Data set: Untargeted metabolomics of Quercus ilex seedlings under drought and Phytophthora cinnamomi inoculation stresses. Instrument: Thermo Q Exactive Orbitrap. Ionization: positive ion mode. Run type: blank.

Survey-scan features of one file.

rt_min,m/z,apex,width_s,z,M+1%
11.98,334.8757,3.0e5,3,-,-
11.98,114.0398,2.9e5,3,-,-
11.99,189.0431,4.0e5,14,-,-
11.99,155.0008,3.6e5,14,-,-
11.99,197.0418,3.4e5,1,-,-
11.99,531.3861,2.9e5,2,-,-
11.99,684.2022,7.0e5,2,-,-
11.99,685.2021,5.8e5,1,1,67
11.99,379.2295,3.9e5,15,-,-
11.99,451.3747,3.7e5,2,-,-
11.99,689.1575,3.3e5,1,-,-
11.99,71.9880,3.3e5,11,-,-
11.99,560.8196,3.3e5,3,-,-
11.99,367.2813,3.1e5,3,-,-
11.99,184.1022,2.9e5,7,-,-
11.99,215.0885,2.7e5,2,-,-
11.99,770.8496,2.6e5,4,-,-
11.99,94.0649,2.5e5,6,-,-
12.00,120.1016,4.0e5,7,-,-
12.00,165.0883,2.9e5,6,-,-
12.00,429.3181,2.9e5,6,-,-
12.00,656.8062,2.8e5,2,-,-
12.00,387.0562,2.6e5,4,-,-
12.01,304.8944,4.6e5,94,-,-
12.01,316.8694,3.8e5,28,-,-
12.01,104.1068,3.6e5,36,-,-
12.01,202.9457,2.9e5,5,-,-
12.02,548.8372,3.6e5,4,-,-
12.02,330.9410,3.1e5,3,-,-
12.02,239.1250,1.0e6,130,-,-
12.02,136.1119,5.7e5,72,-,-
12.02,281.1721,4.2e5,11,-,-
12.02,314.8851,3.7e5,11,-,-
12.02,228.9555,3.0e5,3,-,-
12.02,198.9849,2.9e5,3,-,-
12.02,139.9876,2.8e5,12,-,-
12.02,249.0642,2.8e5,3,-,-
12.02,572.8537,2.8e5,1,-,-
12.03,153.0789,4.0e5,10,-,-
12.03,169.9962,2.8e5,3,-,-
12.04,172.0940,3.1e5,7,-,-
12.04,224.9270,2.9e5,3,-,-
12.04,116.9822,1.5e6,7,-,-
12.04,215.0998,5.6e5,95,-,-
12.04,200.9735,3.9e5,4,-,-
12.04,352.8758,3.5e5,3,-,-
12.04,201.9866,3.4e5,2,-,-
12.04,269.1721,3.2e5,5,-,-
12.04,262.9158,2.8e5,3,-,-
12.05,225.1092,9.5e5,126,-,-
12.05,98.9611,3.6e5,8,-,-
12.05,619.5264,6.2e5,2,-,-
12.05,233.1468,3.6e5,9,-,-
12.05,128.1431,3.5e5,16,-,-
12.05,900.8073,2.6e5,2,-,-
12.05,349.1827,2.6e5,3,-,-
12.06,149.0058,1.6e6,11,-,-
12.06,133.0291,7.6e5,9,-,-
12.06,489.3874,6.1e5,2,-,-
12.06,320.8966,3.7e5,12,-,-
12.06,236.9067,3.4e5,2,-,-
12.06,939.8204,3.4e5,1,-,-
12.06,153.0520,2.9e5,6,-,-
12.06,231.0835,2.4e5,3,-,-
12.06,116.9816,1.5e6,14,-,-
12.06,560.8201,3.1e5,4,-,-
12.07,116.9818,1.8e6,6,-,-
12.07,133.0301,8.2e5,5,-,-
12.07,130.0554,3.4e5,7,-,-
12.07,165.0883,2.9e5,2,-,-
12.07,547.3984,7.7e5,3,-,-
12.07,585.3543,7.4e5,2,-,-
12.07,212.1002,3.3e5,2,-,-
12.08,201.0366,3.8e5,8,-,-
12.08,122.0809,3.1e5,8,-,-
12.08,114.0398,4.5e5,2,-,-
12.08,504.8156,3.1e5,3,-,-
12.09,559.3663,9.7e5,3,-,-
12.09,533.4167,5.1e5,2,-,-
12.09,182.0287,3.4e5,4,-,-
12.09,271.1513,3.2e5,2,-,-
12.10,701.4088,1.3e6,2,1,45
12.10,475.4137,1.1e6,3,-,-
12.10,565.3831,7.0e5,2,-,-
12.10,504.4402,6.6e5,2,-,-
12.10,135.9996,5.0e5,59,-,-
12.10,107.0490,4.1e5,2,-,-
12.10,736.5415,6.9e5,2,-,-
12.10,520.4719,4.2e5,2,-,-
12.10,197.0417,2.9e5,6,-,-
12.11,116.9900,1.5e6,11,-,-
12.11,116.9717,3.7e5,2,-,-
12.11,408.9184,3.2e5,2,-,-
12.12,334.9145,3.6e5,17,-,-
12.12,165.0883,3.0e5,2,-,-
12.12,520.8311,5.2e5,65,-,-
12.12,221.0692,2.7e5,6,-,-
12.13,189.0431,3.1e5,4,-,-
12.13,192.1592,2.7e5,3,-,-
12.13,83.0101,3.7e5,3,-,-
12.13,330.9408,3.3e5,6,-,-
12.13,140.9615,3.2e5,2,-,-
12.13,174.0319,3.1e5,4,-,-
12.14,106.9993,2.7e5,3,-,-
12.14,114.0398,3.5e5,3,-,-
12.14,231.0836,3.3e5,3,-,-
12.15,116.9816,1.6e6,6,-,-
12.15,113.0958,3.4e5,12,-,-
12.15,139.9876,3.2e5,4,-,-
12.15,314.8849,3.0e5,3,-,-
12.15,436.8282,3.8e5,5,-,-
12.15,246.8976,2.8e5,3,-,-
12.16,130.0554,3.2e5,4,-,-
12.16,167.0311,3.8e5,65,-,-
12.16,237.0738,3.8e5,62,-,-
12.16,150.1275,2.8e5,3,-,-
12.17,297.2397,3.4e5,16,-,-
12.17,236.1675,2.8e5,2,-,-
12.17,128.1431,3.6e5,2,-,-
12.17,213.0731,3.5e5,5,-,-
12.17,201.9866,3.4e5,2,-,-
12.18,149.0062,1.7e6,14,-,-
12.18,124.0755,2.6e5,2,-,-
12.19,223.1301,4.2e5,16,-,-
12.19,220.9668,3.3e5,10,-,-
12.19,447.2171,3.1e5,4,-,-
12.19,385.2920,2.7e5,3,-,-
12.19,561.4477,3.3e5,2,-,-
12.19,197.0418,3.3e5,2,-,-
12.19,170.9931,3.1e5,2,-,-
12.19,204.9763,2.7e5,2,-,-
12.20,241.1407,5.9e5,99,-,-
12.20,116.9717,3.9e5,3,-,-
12.20,352.8757,3.2e5,3,-,-
12.20,249.0642,3.1e5,4,-,-
12.20,116.9479,2.8e5,3,-,-
12.20,236.9067,2.7e5,2,-,-
12.20,253.1406,6.2e5,134,-,-
12.20,295.9421,3.1e5,3,-,-
12.20,298.2818,3.0e5,5,-,-
12.20,328.1588,2.9e5,6,-,-
12.21,331.1583,8.0e5,118,-,-
12.21,281.1721,4.3e5,15,-,-
12.21,246.9888,3.1e5,7,-,-
12.21,402.9019,2.9e5,5,-,-
12.21,149.0058,1.5e6,8,-,-
12.21,116.9821,1.5e6,2,-,-
12.21,566.8373,3.8e5,31,-,-
12.21,480.8496,3.4e5,19,-,-
12.21,367.2812,2.6e5,3,-,-
12.22,269.1356,4.5e5,18,-,-
12.22,83.0101,3.7e5,6,-,-
12.22,130.0554,3.3e5,3,-,-
12.22,256.8895,3.2e5,4,-,-
12.22,272.1854,3.0e5,4,-,-
12.23,647.5689,4.1e5,49,-,-
12.23,267.1927,4.3e5,11,-,-
12.23,241.1044,3.2e5,4,-,-
12.23,221.0692,3.2e5,3,-,-
12.23,192.1593,2.9e5,3,-,-
12.23,191.0312,2.7e5,2,-,-
12.24,116.9817,1.6e6,8,-,-
12.24,517.4372,8.2e5,2,-,-
12.24,165.0883,3.0e5,4,-,-
12.24,176.9223,4.0e5,14,-,-
12.24,114.0398,3.5e5,4,-,-
12.24,106.9994,3.3e5,8,-,-
12.24,174.0319,3.3e5,6,-,-
12.24,832.8203,3.1e5,4,-,-
12.25,331.2085,5.2e5,6,-,-
12.25,229.1407,4.2e5,38,-,-
12.25,335.2551,4.0e5,32,-,-
12.25,724.7934,3.7e5,4,-,-
12.25,167.9879,3.6e5,9,-,-
12.25,171.1488,3.2e5,3,-,-
12.25,98.9611,3.1e5,4,-,-
12.25,221.9377,5.2e5,106,-,-
12.25,101.0982,5.1e5,2,-,-
12.26,197.0781,1.5e6,136,-,-
12.26,241.0287,5.4e5,61,-,-
12.26,271.1511,4.1e5,7,-,-
12.26,89.9608,3.9e5,30,-,-
12.26,334.8758,2.7e5,2,-,-
12.26,116.9901,1.4e6,3,-,-
12.26,155.1039,1.1e6,77,-,-
12.26,181.0831,6.7e5,111,-,-
12.26,164.1278,6.0e5,109,-,-
12.26,383.2035,3.8e5,21,-,-
12.26,531.3860,3.6e5,2,-,-
12.26,295.1514,2.9e5,3,-,-
12.27,571.4326,6.5e5,3,-,-
12.27,155.0316,4.8e5,15,-,-
12.27,228.9555,3.2e5,6,-,-
12.27,480.8498,3.5e5,3,-,-
12.27,198.9850,3.3e5,4,-,-
12.28,182.0287,2.9e5,3,-,-
12.29,237.0738,3.5e5,16,-,-
12.29,408.9184,3.5e5,2,-,-
12.29,170.9930,3.3e5,6,-,-
12.29,223.1665,3.1e5,6,-,-
12.29,245.0781,2.7e5,2,-,-
12.29,569.4533,6.0e5,2,-,-
12.29,504.8159,3.8e5,6,-,-
12.29,656.8057,3.2e5,5,-,-
12.30,127.0388,4.6e5,22,-,-
12.30,98.9611,3.7e5,4,-,-
12.30,212.1002,3.5e5,2,-,-
12.30,116.9901,1.7e6,20,-,-
12.30,588.8186,4.1e5,13,-,-
12.30,385.2918,3.1e5,4,-,-
12.30,167.0311,3.0e5,9,-,-
12.30,167.0676,3.0e5,5,-,-
12.30,172.0940,2.9e5,5,-,-
12.30,150.0264,2.7e5,3,-,-
12.31,253.9456,2.7e5,3,-,-
12.31,331.2085,4.2e5,4,-,-
12.31,346.9097,3.0e5,4,-,-
12.32,560.8708,1.3e6,114,-,-
12.32,243.1062,3.8e5,15,-,-
12.32,205.0680,3.6e5,6,-,-
12.32,246.9886,3.5e5,5,-,-
12.32,269.1720,3.2e5,3,-,-
12.33,209.0781,4.9e5,105,-,-
12.33,314.8851,4.2e5,12,-,-
12.33,328.1587,3.2e5,4,-,-
12.33,281.2084,3.1e5,3,-,-
12.34,302.9364,3.6e5,3,-,-
12.34,164.0011,2.9e5,3,-,-
12.35,207.0988,3.4e5,7,-,-
12.35,116.9717,4.4e5,9,-,-
12.35,139.9876,3.5e5,9,-,-
12.35,104.0097,2.7e5,3,-,-
12.36,136.0731,4.8e5,95,-,-
12.36,116.9815,1.5e6,10,-,-
12.36,71.9880,4.1e5,7,-,-
12.36,489.2637,4.0e5,11,-,-
12.36,241.1043,3.8e5,13,-,-
12.36,128.1431,3.6e5,3,-,-
12.36,548.8371,3.3e5,6,-,-
12.37,223.0936,5.5e5,117,-,-
12.37,201.9865,4.0e5,3,-,-
12.37,212.1002,3.3e5,3,-,-
12.37,346.9098,2.7e5,3,-,-
12.37,197.1145,5.5e5,57,-,-
12.37,198.9850,3.6e5,7,-,-
12.37,202.9457,3.5e5,3,-,-
12.37,153.0700,3.2e5,7,-,-
12.37,228.9555,3.1e5,4,-,-
12.38,144.0629,8.3e5,125,-,-
12.38,96.0418,4.1e5,9,-,-
12.38,302.9362,3.2e5,2,-,-
12.38,237.1092,6.4e5,123,-,-
12.38,393.2970,4.4e5,54,-,-
12.38,495.3800,3.5e5,2,-,-
12.38,204.9762,3.2e5,4,-,-
12.39,227.1248,6.4e5,113,-,-
12.39,758.8160,3.8e5,6,-,-
12.39,149.0069,1.3e6,5,-,-
12.39,436.8281,4.1e5,5,-,-
12.39,334.9145,3.4e5,8,-,-
12.39,256.8895,3.4e5,3,-,-
12.40,138.0911,4.7e5,79,-,-
12.40,192.1592,2.8e5,2,-,-
12.40,480.8497,3.7e5,10,-,-
12.40,171.1488,3.5e5,3,-,-
12.41,149.0061,1.7e6,14,-,-
12.41,149.0168,1.5e6,9,-,-
12.41,133.0386,9.1e5,12,-,-
12.41,135.9996,4.2e5,8,-,-
12.41,155.0315,3.6e5,8,-,-
12.41,408.9183,3.4e5,4,-,-
12.41,572.8538,3.3e5,6,-,-
12.41,122.0809,3.1e5,4,-,-
12.41,139.9876,2.7e5,1,-,-
12.41,102.0912,9.2e5,121,-,-
12.41,76.0472,5.3e5,139,-,-
12.41,201.0367,3.8e5,4,-,-
12.41,148.9737,3.1e5,4,-,-
12.41,224.9498,2.9e5,4,-,-
12.42,116.9819,1.6e6,11,-,-
12.42,397.2920,3.6e5,7,-,-
12.42,88.0755,1.4e6,163,-,-
12.43,174.0319,4.0e5,8,-,-
12.43,281.1722,3.7e5,4,-,-
12.43,150.1275,3.0e5,4,-,-
12.44,195.0986,4.7e5,108,-,-
12.44,201.9866,3.0e5,3,-,-
12.44,294.9198,2.8e5,3,-,-
12.44,316.2116,5.5e5,91,-,-
12.44,101.0981,5.2e5,6,-,-
12.44,170.9931,3.8e5,4,-,-
12.44,182.0287,3.7e5,6,-,-
12.45,83.0101,4.6e5,37,-,-
12.45,156.0264,4.0e5,49,-,-
12.45,269.1356,4.4e5,11,-,-
12.45,442.8451,4.1e5,26,-,-
12.45,341.2659,3.8e5,2,-,-
12.45,249.1841,3.2e5,3,-,-
12.46,202.9457,3.7e5,2,-,-
12.46,150.0178,2.8e5,2,-,-
12.46,656.8065,4.1e5,4,-,-
12.46,116.9717,3.4e5,4,-,-
12.46,167.0676,3.1e5,4,-,-
12.46,385.2919,3.0e5,2,-,-
12.47,209.1143,7.6e5,110,-,-
12.47,498.8497,7.3e5,43,-,-
12.47,622.8411,7.0e5,105,-,-
12.47,261.1305,7.6e5,136,-,-
12.47,225.9994,2.9e5,4,-,-
12.48,758.8160,3.3e5,8,-,-
12.48,222.9290,2.7e5,2,-,-
12.48,283.1877,2.5e5,3,-,-
12.48,374.8580,5.4e5,61,-,-
12.48,285.1669,4.0e5,15,-,-
12.48,548.8372,3.9e5,5,-,-
12.48,172.0940,3.7e5,3,-,-
12.48,174.0319,3.5e5,6,-,-
12.49,295.1513,3.5e5,4,-,-
12.49,211.1301,1.5e6,147,-,-
12.49,210.0065,3.7e5,3,-,-
12.50,239.0885,4.6e5,92,-,-
12.50,560.8203,4.2e5,12,-,-
12.50,331.2087,4.1e5,3,-,-
12.50,149.0182,1.7e6,38,-,-
12.50,347.1334,3.3e5,3,-,-
12.50,236.9067,2.8e5,3,-,-
12.51,185.0781,6.8e5,103,-,-
12.51,127.0476,5.7e5,69,-,-
12.51,656.8061,4.1e5,3,-,-
12.51,202.9458,3.7e5,3,-,-
12.51,301.1590,3.6e5,14,-,-
12.51,302.9363,3.4e5,3,-,-
12.51,690.8286,5.8e5,32,-,-
12.51,246.9887,3.8e5,13,-,-
12.51,333.2395,2.7e5,2,-,-
12.52,186.9116,4.5e5,57,-,-
12.52,148.9738,2.9e5,3,-,-
12.52,116.9815,1.6e6,9,-,-
12.52,436.8282,4.7e5,3,-,-
12.52,180.9996,3.8e5,3,-,-
12.52,171.1488,3.2e5,3,-,-
12.52,238.9069,2.9e5,2,-,-
12.53,133.0291,9.6e5,16,-,-
12.53,199.0575,4.2e5,85,-,-
12.53,513.3698,3.6e5,7,-,-
12.53,72.0806,2.7e5,4,-,-
12.53,198.9849,4.4e5,4,-,-
12.53,334.8759,4.3e5,17,-,-
12.53,118.0859,3.6e5,4,-,-
12.53,510.8327,3.3e5,3,-,-
12.53,301.1229,3.1e5,4,-,-
12.53,223.1666,2.9e5,3,-,-
12.54,452.8435,6.3e5,51,-,-
12.54,267.1199,4.5e5,27,-,-
12.55,563.4638,9.3e5,3,1,43
12.55,103.1308,8.5e5,104,-,-
12.55,223.1300,4.8e5,19,-,-
12.55,73.0133,4.3e5,39,-,-
12.56,489.2637,4.2e5,30,-,-
12.56,229.1407,4.0e5,18,-,-
12.56,271.1513,3.7e5,3,-,-
12.56,98.9611,3.5e5,10,-,-
12.56,71.9880,3.4e5,4,-,-
12.56,128.0190,3.3e5,2,-,-
12.56,349.1829,3.2e5,3,-,-
12.56,227.0886,5.6e5,107,-,-
12.56,316.8695,5.0e5,29,-,-
12.56,164.0011,3.2e5,8,-,-
12.57,116.9822,1.7e6,5,-,-
12.57,210.0065,3.9e5,4,-,-
12.57,84.9572,3.3e5,2,-,-
12.57,385.2920,3.3e5,3,-,-
12.57,197.0418,3.1e5,2,-,-
12.57,153.0700,3.4e5,5,-,-
12.58,171.0737,8.4e5,126,-,-
12.58,570.4355,4.4e5,3,-,-
12.58,205.0681,3.4e5,3,-,-
12.58,135.9997,4.5e5,7,-,-
12.58,311.2553,3.6e5,4,-,-
12.58,139.9876,3.3e5,6,-,-
12.58,249.1842,3.0e5,2,-,-
12.58,285.1306,2.9e5,3,-,-
12.59,116.9818,1.8e6,13,-,-
12.59,183.0624,6.7e5,101,-,-
12.59,334.9145,3.2e5,5,-,-
12.59,295.1877,3.1e5,3,-,-
12.59,149.0059,1.7e6,10,-,-
12.59,589.4794,1.3e6,3,1,39
12.59,201.0366,4.2e5,6,-,-
12.60,133.0298,1.0e6,8,-,-
12.60,241.1042,4.1e5,4,-,-
12.60,182.0287,3.9e5,4,-,-
12.60,357.9125,2.9e5,2,-,-
12.60,346.9571,3.2e5,3,-,-
12.61,184.1693,1.1e6,114,-,-
12.61,287.1323,8.8e5,122,-,-
12.61,229.0680,6.4e5,138,-,-
12.61,702.8627,4.5e5,28,-,-
12.61,267.1564,4.4e5,104,-,-
12.61,104.1068,4.0e5,22,-,-
